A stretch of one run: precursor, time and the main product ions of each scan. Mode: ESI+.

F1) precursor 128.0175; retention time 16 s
82.028:343 84.042:500 84.076:999 86.993:203 92.013:562 100.013:281 100.123:234 101.018:437 109.027:656

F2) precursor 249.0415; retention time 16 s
104.106:999 105.108:450 107.025:50 116.064:59 131.103:56 188.980:75 203.040:144 230.049:66 249.040:69

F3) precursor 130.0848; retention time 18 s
84.042:24 84.079:217 102.047:15 111.041:38 130.085:999

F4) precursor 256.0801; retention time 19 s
115.037:39 116.067:36 119.033:45 123.053:65 124.037:999 129.018:42 134.042:39 144.105:56 155.070:36 157.004:39 160.002:38 175.026:38 175.062:145 203.051:327 205.062:51 219.010:36 235.053:56 240.075:38

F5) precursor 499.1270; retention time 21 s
136.060:70 144.111:101 186.990:48 215.028:72 234.987:72 236.986:46 243.047:224 259.073:70 260.159:48 261.059:999 262.057:219 289.044:70 305.035:77 310.106:75 316.047:60 325.080:43 406.967:51 485.024:51

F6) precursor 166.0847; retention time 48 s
89.059:87 120.079:999 131.047:53 152.017:102 166.085:294

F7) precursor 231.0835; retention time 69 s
129.101:74 185.057:64 190.012:97 203.095:64 215.016:54 215.228:70 223.057:80 231.083:999

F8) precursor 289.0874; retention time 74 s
86.095:98 105.030:124 117.051:102 124.988:124 149.057:129 156.072:129 159.113:115 167.023:102 173.000:107 187.005:133 197.043:115 209.084:129 220.918:98 243.049:244 272.039:102 275.872:151 287.179:173 289.088:999

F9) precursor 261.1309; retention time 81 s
117.068:62 121.103:64 123.082:43 143.996:45 147.044:116 179.049:64 214.188:54 218.858:36 248.994:50 261.127:999

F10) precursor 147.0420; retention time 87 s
91.049:45 119.044:125 123.964:38 134.940:45 147.042:999

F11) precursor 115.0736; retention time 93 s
90.944:101 97.063:612 100.940:113 115.074:999

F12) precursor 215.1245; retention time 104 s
152.973:76 181.114:110 196.130:85 215.123:999

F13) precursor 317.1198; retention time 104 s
121.059:62 147.077:51 162.973:80 167.088:99 192.035:106 218.971:73 267.921:117 288.083:102 297.059:51 299.107:66 315.110:80 315.214:73 317.120:999

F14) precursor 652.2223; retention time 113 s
133.059:218 177.033:130 222.076:147 234.080:130 264.084:218 288.079:185 348.102:193 365.106:210 366.121:147 382.120:222 383.143:134 384.116:143 400.147:193 484.218:134 502.167:176 503.181:227 532.184:155 652.225:999

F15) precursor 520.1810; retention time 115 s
172.078:123 217.049:115 257.085:107 269.069:111 312.084:107 338.992:132 341.148:132 366.119:366 391.105:119 415.267:111 449.106:115 460.975:115 493.686:115 502.171:604 502.234:119 503.177:127 507.501:251 520.180:999

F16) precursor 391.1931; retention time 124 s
135.121:110 178.975:120 223.065:135 234.004:130 260.904:120 306.159:105 341.109:130 351.187:110 357.157:141 386.201:95 388.074:65 391.192:999

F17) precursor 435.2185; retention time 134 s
147.035:50 177.053:71 202.015:100 260.998:58 276.858:83 283.057:329 291.044:83 308.083:137 323.008:67 324.150:75 378.200:87 413.056:83 433.095:121 435.221:999

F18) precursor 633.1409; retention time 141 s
86.098:161 137.054:109 172.100:89 172.986:81 177.050:117 237.029:117 303.059:101 304.045:81 331.094:258 333.053:101 365.064:105 403.002:85 417.006:89 446.961:97 510.678:117 542.110:105 577.083:85 633.137:999

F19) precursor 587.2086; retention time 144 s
145.049:75 189.036:75 198.086:75 206.105:78 207.064:67 213.129:101 240.100:96 246.114:64 263.096:67 297.142:93 305.104:67 311.161:101 314.185:81 325.126:70 441.179:84 442.220:64 560.341:78 587.208:999

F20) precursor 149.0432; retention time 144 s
75.021:37 97.988:31 105.955:32 133.012:279 134.009:23 134.943:25 135.004:39 149.042:999

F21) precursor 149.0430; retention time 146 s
133.011:145 149.045:999

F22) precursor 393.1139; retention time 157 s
145.031:38 145.055:56 172.946:56 268.013:52 271.048:38 280.987:66 282.088:92 294.017:52 308.169:94 320.914:56 349.117:101 360.091:38 387.286:28 391.064:33 393.115:999

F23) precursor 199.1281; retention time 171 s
117.950:105 128.950:98 133.101:129 142.966:90 158.960:47 176.970:113 185.964:113 199.131:999

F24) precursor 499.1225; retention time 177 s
107.007:65 119.048:244 122.098:85 147.042:999 148.045:163 153.071:59 229.154:81 239.090:62 262.098:65 270.086:75 280.049:104 293.084:182 293.162:78 295.083:62 303.157:81 454.221:62 466.178:72 495.175:62

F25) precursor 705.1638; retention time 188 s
91.058:74 117.026:65 119.053:127 143.029:115 147.045:999 149.049:65 165.055:74 190.032:82 208.044:65 237.092:203 288.881:65 313.043:74 335.065:124 343.009:65 373.112:80 378.066:68 403.065:74 511.219:65

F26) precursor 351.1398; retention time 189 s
121.028:126 147.042:375 151.072:88 155.037:123 164.077:98 187.007:98 195.958:105 247.129:999 248.132:154 265.145:88 277.060:119 293.077:109 295.067:105 323.027:123 328.206:116 329.202:95 349.171:109 351.141:747

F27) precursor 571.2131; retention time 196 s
179.107:109 191.065:105 209.125:114 217.928:109 220.118:95 274.166:95 323.054:133 344.961:114 356.195:128 357.155:114 370.162:95 407.015:147 459.195:90 462.079:90 553.197:352 560.705:152 569.110:100 571.213:999

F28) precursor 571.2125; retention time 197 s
180.076:99 229.152:277 259.028:104 286.850:108 288.027:156 310.974:125 403.217:125 408.189:130 426.206:108 449.180:125 505.011:156 521.164:104 529.258:117 543.744:117 553.164:121 553.207:294 569.310:108 571.215:999

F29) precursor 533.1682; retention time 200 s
105.017:122 111.009:92 120.047:134 143.049:111 158.100:92 175.036:264 207.064:999 208.070:122 241.151:100 251.169:130 305.169:119 305.966:107 337.184:107 360.145:111 394.154:107 410.110:100 435.155:142 459.923:390

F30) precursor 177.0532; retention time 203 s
97.989:31 118.046:59 118.942:114 121.061:95 133.065:120 134.036:61 145.027:42 148.046:64 162.031:67 177.052:999

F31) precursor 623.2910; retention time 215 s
81.066:182 145.103:115 207.142:89 208.138:100 214.976:74 219.072:100 228.927:74 235.027:71 266.998:97 281.170:999 294.251:71 299.185:149 340.944:123 424.215:108 443.215:93 514.901:108 557.987:119 621.367:89

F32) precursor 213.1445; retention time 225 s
84.958:155 116.982:115 125.959:70 125.979:55 143.992:125 155.063:100 164.078:115 177.070:120 191.070:115 197.007:85 202.101:90 213.145:999

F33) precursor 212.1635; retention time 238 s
84.954:49 99.049:94 133.064:85 135.114:439 143.991:98 159.007:65 162.006:85 168.075:65 176.192:49 195.120:98 212.161:999

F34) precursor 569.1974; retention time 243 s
165.091:58 207.020:84 208.995:64 213.089:77 218.114:87 244.971:77 247.124:96 248.116:87 261.124:61 302.151:71 347.191:55 364.150:71 375.133:61 382.094:67 385.730:112 443.206:67 470.125:80 569.205:999

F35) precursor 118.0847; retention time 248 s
105.509:87 105.827:47 107.022:126 118.085:999

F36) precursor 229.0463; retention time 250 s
98.975:135 158.995:74 163.939:161 186.946:70 192.908:109 205.969:126 229.049:999

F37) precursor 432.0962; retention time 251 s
178.061:35 193.036:32 207.064:504 208.070:82 210.029:44 229.046:999 230.045:67 244.049:76 247.058:200 253.051:149 265.062:32 338.072:343

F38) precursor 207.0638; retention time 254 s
87.041:38 121.047:57 122.065:30 137.058:53 149.020:38 150.063:57 151.072:111 162.007:28 163.080:73 164.035:66 165.057:65 165.121:32 178.065:37 182.972:42 192.044:105 192.971:30 193.042:48 207.062:999

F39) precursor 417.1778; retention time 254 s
163.040:98 180.945:106 234.078:136 234.140:128 285.094:157 290.110:111 293.102:106 310.917:111 321.099:106 349.668:119 364.188:111 374.159:183 384.147:145 395.164:136 396.171:115 397.956:111 408.673:98 417.180:999

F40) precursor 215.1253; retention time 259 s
115.955:279 118.039:344 128.963:295 151.980:540 173.054:508 174.030:999 175.096:180 202.028:884 203.003:311 215.126:606

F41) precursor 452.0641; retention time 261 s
105.030:40 127.036:36 173.017:35 202.023:127 216.046:47 217.048:651 218.056:47 225.017:44 237.146:44 239.031:999 240.034:62 254.048:39 257.042:311 263.040:47 278.013:56 353.046:222 353.290:35 354.047:75

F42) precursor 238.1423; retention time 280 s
102.967:60 109.057:50 136.109:103 143.970:78 151.093:65 167.104:73 171.077:55 178.123:999 179.124:43 184.137:58 196.127:65 202.862:48 210.023:73 238.139:986

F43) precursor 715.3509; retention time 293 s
117.988:77 148.120:95 200.979:69 203.032:77 207.058:99 279.025:90 298.950:125 329.071:77 347.096:77 413.042:151 449.341:86 519.131:69 535.196:151 539.908:73 563.200:77 668.218:82 669.997:125 715.352:999

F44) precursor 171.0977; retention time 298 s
118.999:94 126.045:110 130.001:98 147.050:102 150.014:53 154.092:61 157.023:155 166.984:69 171.098:999

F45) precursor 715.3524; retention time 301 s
89.060:97 148.048:125 177.057:140 205.042:97 216.911:106 357.662:111 368.246:135 396.955:97 493.137:101 549.199:116 553.866:111 576.684:111 592.970:111 603.233:106 642.040:116 703.822:121 712.324:121 715.350:999

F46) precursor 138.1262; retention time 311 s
93.069:89 99.946:51 110.095:99 138.127:999

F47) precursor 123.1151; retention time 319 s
79.053:130 81.070:97 95.083:137 99.942:61 108.059:52 108.091:57 121.102:40 123.116:999

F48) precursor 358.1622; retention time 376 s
107.084:32 130.999:34 140.063:22 147.011:28 147.037:29 156.037:84 189.003:26 203.022:20 228.050:26 237.060:99 255.149:25 277.138:178 293.051:42 311.059:30 331.182:24 340.075:20 349.169:23 358.162:999

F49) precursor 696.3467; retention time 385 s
79.051:178 145.045:198 164.161:287 170.849:171 209.151:164 244.197:185 261.221:999 278.034:178 336.268:205 353.278:527 354.274:500 358.164:198 358.663:240 537.291:294 538.305:294 538.370:178 554.251:178 696.339:424

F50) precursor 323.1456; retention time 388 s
135.113:89 168.033:89 169.119:84 174.975:97 207.043:97 211.950:93 218.992:126 219.978:80 238.985:93 248.932:89 249.065:118 258.904:126 298.021:80 299.117:97 300.919:122 302.883:84 310.072:105 323.144:999

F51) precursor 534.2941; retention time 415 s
133.097:319 156.038:825 176.153:246 186.936:232 212.980:261 229.976:304 261.222:999 279.178:376 283.089:261 318.165:261 335.760:478 337.192:261 337.264:261 361.999:333 396.942:463 406.301:319 492.397:333 497.298:290

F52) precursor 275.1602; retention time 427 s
124.957:71 141.145:85 147.080:114 161.037:51 162.134:45 168.960:62 205.016:45 230.894:82 243.082:62 249.000:48 250.942:74 255.140:65 257.127:57 259.107:65 259.955:54 265.064:77 273.164:99 275.157:999

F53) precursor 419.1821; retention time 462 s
129.050:97 170.011:81 183.003:102 195.043:77 227.949:89 265.199:89 287.863:85 321.144:61 346.877:69 359.982:81 367.437:106 367.658:110 370.983:73 377.020:85 379.359:106 397.161:89 398.961:134 419.180:999

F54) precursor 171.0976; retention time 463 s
149.937:285 171.097:999

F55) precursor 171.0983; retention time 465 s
84.957:173 95.047:169 152.962:110 171.097:999

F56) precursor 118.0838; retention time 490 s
76.930:54 94.941:100 118.085:999

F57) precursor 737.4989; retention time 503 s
159.941:65 221.139:47 247.093:57 395.953:47 417.159:38 421.653:57 433.941:45 501.056:55 522.619:69 592.747:47 631.244:45 635.975:55 638.886:53 652.929:51 683.706:45 693.938:38 735.561:51 737.503:999

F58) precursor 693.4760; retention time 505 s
93.068:86 256.923:64 319.946:51 371.160:58 384.171:93 404.436:58 431.853:90 444.090:51 453.907:54 529.092:54 553.678:51 556.258:67 559.167:64 564.081:70 568.076:51 574.716:58 638.408:58 693.474:999

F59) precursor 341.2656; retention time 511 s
83.045:100 285.941:103 299.048:64 307.015:93 341.263:999

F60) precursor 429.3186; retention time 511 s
228.984:75 324.920:105 346.916:79 379.942:130 429.312:999

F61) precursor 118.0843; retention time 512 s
115.522:109 118.085:999

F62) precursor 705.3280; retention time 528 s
95.083:180 204.075:138 222.874:112 254.925:90 313.082:135 340.127:82 382.700:101 385.234:97 447.218:273 475.210:210 475.247:86 477.210:270 533.220:180 537.426:86 582.783:97 608.266:999 609.261:355 641.203:153

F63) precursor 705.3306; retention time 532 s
160.036:72 180.064:78 209.082:80 225.102:94 248.076:83 321.883:89 433.181:108 447.220:111 448.224:80 460.188:78 475.214:258 487.249:92 535.199:78 535.234:286 608.256:999 609.262:666 610.288:80 689.437:75

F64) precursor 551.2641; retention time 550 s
201.045:90 271.295:94 316.015:77 380.189:80 400.901:94 421.252:87 423.019:77 435.216:170 443.249:124 445.195:120 460.222:90 461.229:250 463.222:80 477.218:80 509.282:84 523.281:160 533.249:164 551.265:999

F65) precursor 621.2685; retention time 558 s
230.072:84 267.938:81 310.986:73 401.215:65 422.900:67 431.253:116 432.226:62 433.202:124 459.226:65 461.204:124 493.266:97 496.829:78 519.229:97 521.249:124 549.273:73 593.260:111 594.279:100 621.271:999

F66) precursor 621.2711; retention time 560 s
406.203:37 418.182:44 419.188:39 419.233:51 433.200:57 434.207:37 447.209:86 461.200:63 475.221:59 477.245:38 492.213:48 519.248:79 521.251:122 547.240:114 549.258:73 593.276:64 594.284:42 621.270:999

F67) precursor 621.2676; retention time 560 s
169.045:45 265.031:61 353.952:45 417.157:53 431.211:49 443.162:47 445.204:55 460.969:47 491.244:63 515.191:49 519.233:76 521.253:53 547.158:76 547.240:80 549.248:98 593.285:135 594.302:65 621.274:999

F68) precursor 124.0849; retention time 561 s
83.059:81 124.086:999

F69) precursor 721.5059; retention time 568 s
111.076:72 147.045:109 195.970:56 233.966:62 277.160:100 281.168:47 317.176:53 368.888:62 476.211:65 497.198:47 542.383:96 542.411:72 548.773:59 580.233:78 585.524:109 587.738:62 609.145:47 721.510:999

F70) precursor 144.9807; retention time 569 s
85.038:157 102.965:59 121.964:999 133.970:83 138.995:106 144.979:629

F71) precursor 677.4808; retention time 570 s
118.938:68 198.942:119 223.092:58 373.026:78 402.766:61 461.292:99 546.973:61 549.891:48 657.981:65 673.516:37 674.254:37 674.509:58 677.481:999

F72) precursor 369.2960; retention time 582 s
87.975:71 237.093:48 241.087:58 241.928:55 268.785:53 318.867:50 323.802:58 329.070:42 367.263:42 369.292:999

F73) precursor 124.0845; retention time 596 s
83.060:112 115.960:64 124.085:999

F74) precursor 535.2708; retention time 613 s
97.099:102 253.865:70 258.093:86 266.878:70 282.269:70 300.158:67 352.930:77 379.708:96 393.164:67 405.212:166 419.221:188 433.225:128 447.216:115 447.244:80 448.217:64 461.232:77 507.269:83 535.271:999

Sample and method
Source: Citrus medica
Instrument: maXis 4G
Extract: ethanol
Material: leaf
Strain: Citron
Study: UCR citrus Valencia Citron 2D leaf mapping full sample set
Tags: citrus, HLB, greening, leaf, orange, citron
